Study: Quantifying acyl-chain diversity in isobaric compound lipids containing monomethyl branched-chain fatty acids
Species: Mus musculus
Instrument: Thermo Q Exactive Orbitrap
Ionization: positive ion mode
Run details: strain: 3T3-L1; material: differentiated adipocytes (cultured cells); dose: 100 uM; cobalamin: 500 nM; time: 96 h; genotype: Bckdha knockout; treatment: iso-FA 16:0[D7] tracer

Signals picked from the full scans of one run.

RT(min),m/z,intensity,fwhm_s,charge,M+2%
23.08,767.6927,4.3e5,17,-,-
23.08,751.7645,3.9e5,6,1,-
23.09,793.6311,6.7e5,17,1,17
23.11,411.3461,6.9e5,6,1,-
23.11,768.7055,5.2e5,7,-,-
23.11,705.6725,4.8e5,11,1,14
23.12,689.5684,1.8e6,5,1,10
23.12,740.6751,8.1e5,6,1,-
23.12,754.6907,8.0e5,6,1,-
23.12,726.6555,6.8e5,14,1,-
23.12,732.6166,4.1e5,7,1,-
23.12,873.8223,3.4e5,11,1,-
23.13,871.8076,4.0e5,9,1,-
23.15,800.7153,2.9e6,8,1,16
23.15,786.6999,2.3e6,8,1,10
23.15,838.6915,5.5e5,10,1,-
23.15,783.7190,4.2e5,15,1,-
23.16,721.5769,1.1e6,8,1,14
23.16,772.6843,4.6e5,8,1,-
23.16,744.6534,4.1e5,6,1,-
23.16,852.7631,3.8e5,10,1,-
23.16,558.5470,3.1e5,7,1,-
23.18,864.7069,1.1e6,8,1,-
23.18,812.6531,3.2e5,5,1,-
23.19,875.7669,1.3e6,7,-,-
23.19,771.5895,3.4e5,8,1,-
23.19,877.7697,3.2e5,9,-,-
23.21,880.7219,4.9e5,6,1,-
23.21,849.7512,3.7e5,17,-,-
23.22,781.6310,2.1e6,9,1,19
23.22,755.6155,1.8e6,9,1,15
23.22,858.6004,1.4e6,6,1,17
23.22,856.6020,1.2e6,7,1,-
23.22,804.7069,1.1e6,9,1,-
23.22,729.5997,6.4e5,10,1,19
23.22,832.7395,5.3e5,9,1,-
23.22,834.7533,4.1e5,8,1,-
23.22,860.7696,3.9e5,7,1,-
23.22,797.6053,3.7e5,9,1,22
23.24,757.7034,1.9e6,17,1,-
